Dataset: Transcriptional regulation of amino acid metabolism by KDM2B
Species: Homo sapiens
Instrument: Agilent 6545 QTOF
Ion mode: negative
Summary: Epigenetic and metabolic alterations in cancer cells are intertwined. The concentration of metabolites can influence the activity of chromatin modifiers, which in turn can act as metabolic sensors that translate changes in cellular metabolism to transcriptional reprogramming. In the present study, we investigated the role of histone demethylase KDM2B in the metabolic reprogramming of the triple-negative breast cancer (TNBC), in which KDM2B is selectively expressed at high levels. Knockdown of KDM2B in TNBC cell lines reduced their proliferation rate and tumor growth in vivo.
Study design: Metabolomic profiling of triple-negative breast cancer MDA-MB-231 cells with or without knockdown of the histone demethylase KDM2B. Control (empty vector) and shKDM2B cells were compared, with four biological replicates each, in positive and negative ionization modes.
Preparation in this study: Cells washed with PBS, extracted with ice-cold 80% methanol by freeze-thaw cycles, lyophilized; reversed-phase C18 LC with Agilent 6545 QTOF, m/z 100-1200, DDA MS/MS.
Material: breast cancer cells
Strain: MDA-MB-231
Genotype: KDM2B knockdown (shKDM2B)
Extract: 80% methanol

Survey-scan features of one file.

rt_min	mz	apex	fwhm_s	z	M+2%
9.54	375.1000	2.1e5	6	1	30
9.54	615.2310	9.3e4	4	1	11
9.54	269.0055	5.9e4	178	-	-
9.54	413.1352	5.0e4	5	-	-
9.54	451.0253	4.5e4	10	1	-
9.54	449.0804	3.8e4	4	-	-
9.55	703.2109	2.5e5	3	1	14
9.55	659.2239	2.1e5	4	1	9
9.55	387.0782	2.0e5	5	1	35
9.55	273.1242	1.4e5	5	-	-
9.55	286.9961	9.9e4	99	-	-
9.55	234.0452	6.9e4	6	-	-
9.55	409.0610	5.4e4	4	-	-
9.55	350.0519	5.2e4	29	-	-
9.55	435.0542	5.2e4	5	1	-
9.55	365.0707	4.9e4	2	-	-
9.56	321.0175	7.5e4	28	-	-
9.56	192.0480	6.7e4	4	-	-
9.56	331.0223	6.5e4	120	-	-
9.57	513.1555	2.9e5	6	1	-
9.57	495.2282	5.2e4	4	1	-
9.57	142.0498	3.8e4	7	-	-
9.58	223.0191	1.2e5	125	-	-
9.58	258.1706	7.1e4	5	-	-
9.58	206.9880	7.0e4	95	-	-
9.58	1160.6055	6.0e4	4	2	-
9.58	587.1312	4.2e4	5	1	-
9.59	293.0066	5.6e4	26	-	-
9.60	454.1117	7.3e4	5	-	-
9.60	771.9143	4.0e4	3	2	-
9.61	333.0919	1.3e5	3	1	-
9.61	313.0117	3.9e4	8	-	-
9.62	255.0262	1.2e5	124	-	-
9.62	350.1182	8.5e4	3	-	-
9.65	333.0184	9.8e4	10	-	-
9.65	361.1504	5.6e4	5	1	-
9.65	317.1240	4.0e4	7	-	-
9.66	231.0500	1.1e5	39	-	-
9.66	189.1123	6.2e4	3	-	-
9.66	211.0968	5.0e4	7	-	-
9.66	191.0340	5.4e4	8	-	-
9.66	142.9896	4.0e4	5	-	-
9.69	438.1343	1.4e5	4	1	-
9.69	866.3558	8.6e4	5	2	-
9.69	389.0920	4.9e4	5	1	-
9.70	241.0104	2.4e5	223	-	-
9.70	477.2725	1.6e5	4	1	6
9.70	243.1235	1.3e5	8	1	-
9.70	532.1077	5.3e4	5	1	-
9.71	257.1397	8.0e4	11	-	-
9.73	356.2556	7.3e4	4	1	-
9.74	165.0373	3.7e4	72	-	-
9.74	909.4549	8.4e4	4	2	-
9.74	875.4811	4.1e4	4	2	-
9.75	891.4646	2.9e5	5	2	-
9.75	511.1331	1.3e5	4	1	-
9.75	914.4675	1.2e5	4	2	-
9.75	955.9850	3.7e4	3	2	-
9.76	294.9823	3.8e4	22	-	-
9.77	563.7283	8.7e4	4	2	-
9.77	190.0375	4.2e4	18	-	-
9.80	408.1239	7.8e4	4	1	-
9.81	256.1551	9.6e4	4	-	-
9.81	801.8350	4.5e4	5	2	-
9.83	281.0055	4.6e4	80	-	-
9.83	245.1392	4.6e4	4	-	-
9.83	229.1078	4.5e4	15	-	-
9.83	403.1975	4.1e4	10	-	-
9.83	188.0388	3.8e4	4	-	-
9.84	255.1141	3.6e5	4	-	-
9.84	401.0785	3.7e4	3	-	-
9.84	324.9930	5.8e4	50	-	-
9.85	359.1344	4.4e4	5	1	-
9.88	289.0118	6.9e4	79	-	-
9.90	231.1233	2.2e5	5	-	-
9.90	213.1126	5.9e4	5	1	-
9.91	145.0856	2.4e5	5	-	-
9.91	531.2225	4.9e4	4	2	-
9.93	766.4053	8.1e4	6	2	-
9.93	336.1927	7.5e4	4	1	-
9.94	286.9961	7.8e4	10	-	-
9.94	267.0907	7.6e4	4	1	-
9.95	209.0786	1.4e5	3	1	-
9.96	125.0958	7.3e4	6	-	-
9.97	297.0363	4.1e4	57	-	-
9.97	361.1505	6.0e4	5	1	-
10.00	397.0136	3.8e4	3	-	-
10.00	157.0494	3.7e4	10	-	-
10.01	825.9203	1.9e5	4	2	-
10.01	379.1428	1.3e5	4	1	-
10.01	267.0100	4.0e4	3	-	-
10.02	371.0591	1.9e5	38	1	-
10.02	257.1390	6.1e4	4	1	-
10.03	245.1389	5.0e4	5	-	-
10.04	237.0766	1.9e5	5	1	-
10.04	243.0057	4.4e4	39	-	-
10.04	343.1390	3.8e4	6	-	-
10.06	434.0833	9.1e4	6	1	44
10.06	267.0908	6.5e4	2	-	-
10.06	866.9262	6.3e4	4	2	-
10.06	437.0082	5.0e4	12	-	-
10.06	269.0420	4.7e4	5	-	-
10.06	429.0197	3.9e4	46	-	-
10.07	255.0262	1.4e5	51	-	-
10.07	707.1047	1.1e5	4	1	17
10.07	466.1652	7.2e4	5	1	-
10.07	157.0147	4.8e4	23	-	-
10.07	605.3308	3.9e4	4	-	-
10.07	405.0006	3.9e4	78	-	-
10.08	375.0296	1.9e5	6	1	-
10.08	411.0077	1.8e5	6	1	-
10.08	724.1310	1.7e5	4	1	15
10.08	752.1628	1.1e5	4	1	21
10.08	729.0864	9.5e4	4	1	12
10.08	321.0175	8.6e4	19	-	-
10.08	387.0557	8.4e4	4	1	-
10.08	286.9962	7.4e4	4	-	-
10.08	483.0082	7.0e4	6	1	-
10.08	281.0454	4.6e4	3	-	-
10.08	352.0401	4.5e4	5	-	-
10.08	192.0336	4.2e4	76	-	-
10.08	206.0165	4.1e4	10	-	-
10.08	498.9798	3.9e4	5	1	-
10.08	377.0077	3.8e4	6	-	-
10.08	285.1341	3.7e4	33	-	-
10.09	381.0193	1.0e5	179	-	-
10.09	173.0445	9.2e4	119	-	-
10.09	451.0253	6.4e4	7	1	28
10.09	293.0449	5.9e4	5	-	-
10.10	249.0206	2.5e5	87	-	-
10.10	443.2880	4.9e4	4	-	-
10.10	295.0207	4.1e4	17	-	-
10.11	265.0325	8.0e4	128	-	-
10.12	803.8404	9.8e4	4	2	-
10.13	209.0033	1.2e5	103	-	-
10.13	257.0448	1.1e5	5	1	-
10.13	293.0058	5.8e4	49	-	-
10.14	808.1669	1.4e5	4	1	24
10.15	390.2394	8.0e4	4	1	-
10.15	259.1185	7.2e4	5	-	-
10.16	279.0074	2.0e5	43	-	-
10.16	909.2282	1.3e5	3	1	26
10.16	376.1341	9.5e4	4	-	-
10.16	901.4378	8.1e4	3	2	-
10.16	538.0636	6.9e4	4	-	-
10.16	281.0056	4.7e4	26	-	-
10.16	508.0316	4.3e4	4	-	-
10.16	552.0908	4.3e4	4	1	-
10.17	245.0015	1.2e5	91	-	-
10.17	301.0116	1.0e5	156	-	-
10.17	522.1009	6.6e4	4	1	-
10.17	756.4314	4.2e4	3	1	-
10.17	379.0032	4.0e4	32	-	-
10.17	409.0137	3.7e4	42	-	-
10.18	349.0131	9.5e4	231	-	-
10.18	512.0691	4.1e4	4	-	-
10.18	387.0098	4.0e4	10	-	-
10.20	210.9990	4.9e4	148	-	-
10.20	479.1673	5.3e4	5	-	-
10.20	267.0097	3.8e4	15	-	-
10.21	448.1543	1.4e5	4	1	-
10.22	299.0161	5.8e4	188	-	-
10.22	880.4068	4.9e4	4	2	-
10.23	243.1235	2.0e5	5	1	-
10.23	325.0125	5.7e4	6	-	-
10.23	461.1667	5.4e4	5	1	-
10.24	452.1495	6.5e4	5	1	-
10.25	257.1397	1.9e5	8	1	-
10.25	299.1501	3.9e4	14	-	-
10.28	245.1028	3.9e4	9	-	-
10.29	949.4089	5.9e4	4	1	20
10.30	253.0102	7.5e4	95	-	-
10.30	206.9878	3.7e4	12	-	-
10.31	324.9930	6.3e4	13	-	-
10.32	448.1543	1.4e5	4	1	-
10.37	215.0372	4.2e4	2	-	-
10.38	249.0316	2.7e5	3	-	-
10.38	345.0176	3.7e4	4	-	-
10.39	268.9854	9.3e4	48	1	-
10.39	245.1391	4.4e4	2	-	-
10.41	267.0907	3.3e5	5	1	-
10.43	452.0963	9.7e4	8	1	-
10.43	229.1078	6.7e4	4	-	-
10.43	242.9855	3.9e4	12	-	-
10.43	297.0168	3.9e4	15	-	-
10.44	476.0931	4.1e4	5	-	-
10.44	1028.9435	4.0e4	4	2	-
10.44	345.0382	3.8e4	51	-	-
10.45	199.0970	4.4e4	16	-	-
10.45	490.0877	3.9e4	4	-	-
10.45	206.0165	3.9e4	22	-	-
10.46	245.1028	2.2e5	5	-	-
10.47	792.4276	4.3e4	4	2	-
10.48	787.4125	1.3e5	4	2	-
10.48	201.1126	1.0e5	6	-	-
10.48	379.0031	4.2e4	6	-	-
10.49	321.0176	9.8e4	40	1	-
10.52	324.9930	6.1e4	3	-	-
10.53	375.1656	2.0e5	4	1	-
10.53	207.0039	4.5e4	23	-	-
10.55	287.0319	9.7e4	53	-	-
10.61	273.0169	2.7e5	226	-	-
10.62	258.1714	1.0e5	4	-	-
10.64	257.1397	1.3e5	13	-	-
10.64	202.0185	6.4e4	25	-	-
10.65	102.9553	1.4e5	379	-	-
10.65	285.0163	6.4e4	87	-	-
10.65	331.0221	5.5e4	5	-	-
10.66	680.3171	5.1e4	5	2	-
10.66	154.9916	3.9e4	238	-	-
10.67	511.1330	1.4e5	4	1	8
10.67	880.9242	6.1e4	4	2	-
10.68	229.1440	1.8e5	6	-	-
10.73	475.1829	1.2e5	4	-	-
10.73	207.0292	4.3e4	12	-	-
10.73	526.1318	3.9e4	5	-	-
10.75	206.0164	3.7e4	17	-	-
10.75	271.0010	1.2e5	52	1	-
10.75	365.0239	9.5e4	59	-	-
10.77	281.0452	4.5e4	5	-	-
10.77	476.0929	4.2e4	3	-	-
10.78	735.8650	9.1e4	4	2	-
10.78	353.0241	7.2e4	24	-	-
10.78	317.0069	6.5e4	5	-	-
10.79	840.4732	4.0e4	3	2	-
10.80	360.2391	7.4e4	6	-	-
10.81	255.0697	1.6e5	5	1	-
10.84	716.3626	3.8e4	4	1	-
10.85	333.0184	1.2e5	58	-	-
10.85	257.1397	1.1e5	6	1	-
10.85	459.0478	4.6e4	13	-	-
10.86	298.9960	6.1e4	24	-	-
10.86	281.0052	5.0e4	30	-	-
10.86	477.0377	4.2e4	18	-	-
10.87	246.9810	1.6e5	31	-	-
10.88	229.0535	2.3e5	5	-	-
10.88	723.4291	1.4e5	4	1	-
10.88	941.4406	4.7e4	5	1	28
10.88	343.0028	4.5e4	6	-	-
10.89	222.9994	1.1e5	60	-	-
10.89	317.0228	6.7e4	10	-	-
10.90	242.9854	7.2e4	50	-	-
10.90	384.9938	6.0e4	74	-	-
10.91	821.4195	7.2e4	4	1	-
10.91	259.1550	5.3e4	4	-	-
10.91	162.9976	4.3e4	4	-	-
10.92	339.0081	1.6e5	130	-	-
10.92	369.0350	1.3e5	3	-	-
10.92	300.9916	1.0e5	26	-	-
10.92	315.0272	8.1e4	128	-	-
10.92	459.0114	4.8e4	13	-	-
10.92	207.0039	4.0e4	8	-	-
10.93	356.0236	3.8e4	105	-	-
10.94	296.9976	3.8e5	21	-	-
10.94	323.0139	3.6e5	194	1	-
10.94	490.0879	2.7e5	5	1	39
10.94	254.0306	2.3e5	5	-	-
10.94	376.1341	2.1e5	5	1	-
10.94	365.0236	1.0e5	8	-	-
10.94	289.1013	1.0e5	4	-	-
10.94	538.0636	9.4e4	6	-	-
10.94	292.9866	7.0e4	23	-	-
10.94	512.0692	6.8e4	5	-	-
10.94	508.0314	6.3e4	5	-	-
10.94	522.1007	5.8e4	6	-	-
10.94	544.0805	5.3e4	5	-	-
10.94	552.0907	5.2e4	5	-	-
10.94	410.1225	4.5e4	4	-	-
10.94	441.0200	4.5e4	94	1	-
10.94	480.1088	3.8e4	4	-	-
10.94	409.0504	3.8e4	10	-	-
10.95	238.9942	1.8e5	36	1	-
10.95	319.0018	1.4e5	128	-	-
10.95	310.9971	1.1e5	42	-	-
10.95	285.0162	7.2e4	8	-	-
10.95	317.0065	7.0e4	9	-	-
10.95	171.1016	4.4e4	16	-	-
10.95	470.1071	3.7e4	5	-	-
10.96	526.1662	2.6e5	5	1	6
10.96	423.1244	2.0e5	4	1	-
10.97	363.0289	7.0e4	173	-	-
10.97	418.9960	5.3e4	16	-	-
10.97	407.0352	4.5e4	56	-	-
10.98	384.9939	6.3e4	5	-	-
10.98	313.0119	6.1e4	141	-	-
10.98	224.0710	4.7e4	4	-	-
11.00	459.0465	4.2e4	7	-	-
11.02	252.9894	5.2e4	7	-	-
11.03	768.8537	6.4e4	4	2	-
11.04	255.0262	1.2e5	50	-	-
11.04	259.1183	4.1e4	7	-	-
11.06	363.0093	5.4e4	5	-	-
11.07	320.9984	8.2e4	5	-	-
11.07	250.9943	7.8e4	151	-	-
11.07	315.0073	6.8e4	5	-	-
11.08	357.1015	9.7e4	6	-	-
11.09	245.1395	2.2e5	4	-	-
11.10	287.1402	7.3e4	4	1	-
11.11	423.1243	1.3e5	5	-	-
11.11	288.9916	9.1e4	18	-	-
11.12	194.9876	1.0e5	268	-	-
11.12	224.9943	8.1e4	88	1	-
11.12	243.1599	5.5e4	7	1	-
11.12	259.1550	8.2e4	5	1	-
11.13	207.1020	4.8e4	3	-	-
11.14	227.1282	8.7e4	5	1	-
11.15	200.9971	4.3e4	31	-	-
11.17	236.0411	7.8e4	81	-	-
11.18	355.0200	3.1e5	180	-	-
11.18	333.0181	1.2e5	65	-	-
11.18	273.1346	1.1e5	5	-	-
11.18	267.0061	5.7e4	43	-	-
11.19	294.9823	2.8e5	21	1	-
11.19	365.0234	1.1e5	9	-	-
11.19	202.0185	6.2e4	7	-	-
11.19	299.0145	5.2e4	3	-	-
11.19	271.1553	4.9e4	20	-	-
11.20	321.0570	1.0e5	5	-	-
11.20	315.0272	7.2e4	7	-	-
11.20	185.0811	4.6e4	4	-	-
11.20	345.1556	4.5e4	5	-	-
11.20	461.1921	3.9e4	13	-	-
11.21	207.0040	5.8e4	9	-	-
11.24	258.1709	1.3e5	5	-	-
11.24	345.0175	5.7e4	85	-	-
11.24	298.9962	5.1e4	6	-	-
11.24	255.1597	4.1e4	3	-	-
11.25	363.0283	5.9e4	5	-	-
11.27	236.0957	1.7e5	7	-	-
11.27	186.9976	6.0e4	11	-	-
11.27	377.0248	5.1e4	29	-	-
11.28	267.0772	2.1e5	5	1	-
11.28	303.0548	1.8e5	5	-	-
11.28	120.0440	9.8e4	5	-	-
11.28	197.0024	4.6e4	71	-	-
11.31	351.0088	2.0e5	174	-	-
11.34	173.0270	8.7e4	3	-	-
11.35	713.4022	2.0e5	4	1	32
11.35	331.0020	7.7e4	102	-	-
11.35	395.0342	6.4e4	125	-	-
11.36	253.0102	6.1e4	30	-	-
11.36	293.0041	5.0e4	34	-	-
11.36	206.0165	4.5e4	28	-	-
11.37	257.1396	3.0e5	4	1	-
11.37	409.0508	4.0e4	4	-	-
11.37	299.0138	4.0e4	6	-	-
11.38	368.9996	1.8e5	94	-	-
11.38	162.9814	4.5e4	224	-	-
11.39	287.1402	6.0e4	3	1	-
11.39	298.9962	5.6e4	7	-	-
11.40	319.0381	1.3e5	29	-	-
11.40	311.0134	8.0e4	28	-	-
11.40	389.1815	7.4e4	5	1	-
11.40	379.0394	6.9e4	71	-	-
11.40	229.0088	6.8e4	23	-	-
11.40	187.0965	6.6e4	13	-	-
11.40	259.1183	5.6e4	5	-	-
11.40	374.0137	4.8e4	109	-	-
11.40	342.0071	3.9e4	80	-	-
11.40	207.0177	3.9e4	8	-	-
11.42	376.9862	5.5e4	6	-	-
11.43	185.1175	7.1e4	6	-	-
11.44	347.0334	6.8e4	113	-	-
11.44	407.1740	4.2e4	4	-	-
11.46	367.0028	9.6e4	159	-	-
11.46	178.1226	5.4e4	5	-	-
11.46	215.1282	5.0e4	5	-	-
11.47	221.1289	2.2e5	5	1	-
11.47	257.0020	5.7e4	54	-	-
11.48	247.0281	1.0e5	17	-	-
11.48	324.9931	1.0e5	68	-	-
11.48	267.1351	5.0e4	5	-	-
11.48	315.1817	4.6e4	12	-	-
11.48	302.0307	4.3e4	6	-	-
11.49	223.0970	2.4e5	4	1	-
11.49	367.0208	8.5e4	5	1	-
11.50	459.0478	5.3e4	25	-	-
11.50	259.1550	4.0e4	6	-	-
11.50	98.9476	3.7e4	6	-	-
11.51	94.9935	1.4e5	432	-	-
11.51	320.9985	1.1e5	26	-	-
11.51	267.0058	6.4e4	91	-	-
11.52	273.1346	7.0e4	5	-	-
11.54	278.9875	1.1e5	15	-	-
11.54	222.9994	9.5e4	7	-	-
11.54	271.1553	4.8e4	6	-	-
11.55	300.0629	1.4e5	5	-	-
11.55	336.0394	1.3e5	5	-	-
11.55	381.1675	1.1e5	7	1	-
11.55	346.0682	5.1e4	3	-	-
11.55	469.0130	4.4e4	82	-	-
11.56	459.0113	4.4e4	4	-	-
11.56	338.0357	4.1e4	7	-	-
11.57	241.1444	5.4e4	6	-	-
11.57	383.0148	1.6e5	189	-	-
11.57	427.0414	6.6e4	112	1	-
11.57	298.9963	5.6e4	12	-	-
11.59	281.0027	9.7e4	42	-	-
11.59	206.0165	4.5e4	14	-	-
11.59	461.0071	4.4e4	42	-	-
